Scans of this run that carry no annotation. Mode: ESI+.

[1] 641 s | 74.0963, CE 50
|m/e|RelativeIntensity|
|-----|-----|
|74.0964|1000|
|46.0651|105|

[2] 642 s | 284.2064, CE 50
|m/e|RelativeIntensity|
|-----|-----|
|57.2411|1000|
|107.1614|954|
|120.4147|954|

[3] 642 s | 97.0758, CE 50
|m/e|RelativeIntensity|
|-----|-----|
|97.0760|1000|
|48.5794|81|

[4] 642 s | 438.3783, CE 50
|m/e|RelativeIntensity|
|-----|-----|
|93.4935|1000|
|93.9439|963|
|295.1539|875|

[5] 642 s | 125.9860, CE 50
|m/e|RelativeIntensity|
|-----|-----|
|108.0444|1000|
|51.0737|327|
|62.0041|323|

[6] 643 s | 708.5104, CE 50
|m/e|RelativeIntensity|
|-----|-----|
|495.2682|1000|
|551.3271|790|
|327.0799|726|
|439.2051|686|
|607.3834|643|
|383.1400|626|

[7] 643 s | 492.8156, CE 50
|m/e|RelativeIntensity|
|-----|-----|
|175.0322|1000|
|93.0948|946|
|488.4254|936|
|264.2165|819|

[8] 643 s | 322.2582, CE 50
|m/e|RelativeIntensity|
|-----|-----|
|198.6453|1000|
|99.1416|836|
|56.4777|787|
|84.9945|786|
|91.2680|782|
|54.5852|751|
|59.4609|738|

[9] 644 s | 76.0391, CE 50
|m/e|RelativeIntensity|
|-----|-----|
|42.8460|1000|
|58.4568|958|
|40.9400|929|
|51.7981|855|

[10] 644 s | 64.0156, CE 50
|m/e|RelativeIntensity|
|-----|-----|
|47.9844|1000|
|50.8342|873|
|44.8359|785|

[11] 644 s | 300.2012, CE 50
|m/e|RelativeIntensity|
|-----|-----|
|89.0594|1000|
|242.2299|599|
|292.0644|535|
|143.9454|518|

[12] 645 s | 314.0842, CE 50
|m/e|RelativeIntensity|
|-----|-----|
|150.0983|1000|
|52.1166|929|
|106.4324|928|
|175.4651|861|
|71.5878|848|
|159.9592|840|
|101.4059|828|
|78.3333|812|

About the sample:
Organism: Homo sapiens (uninfected)
MS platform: Thermo Orbitrap Exploris 240
This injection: material: red blood cells; time: 8 h; treatment: vehicle (DMSO); health: uninfected; chromatography: HILIC; Atlantis Premier BEH Z-HILIC (100 x 2.1mm, 1.7um)
Dataset: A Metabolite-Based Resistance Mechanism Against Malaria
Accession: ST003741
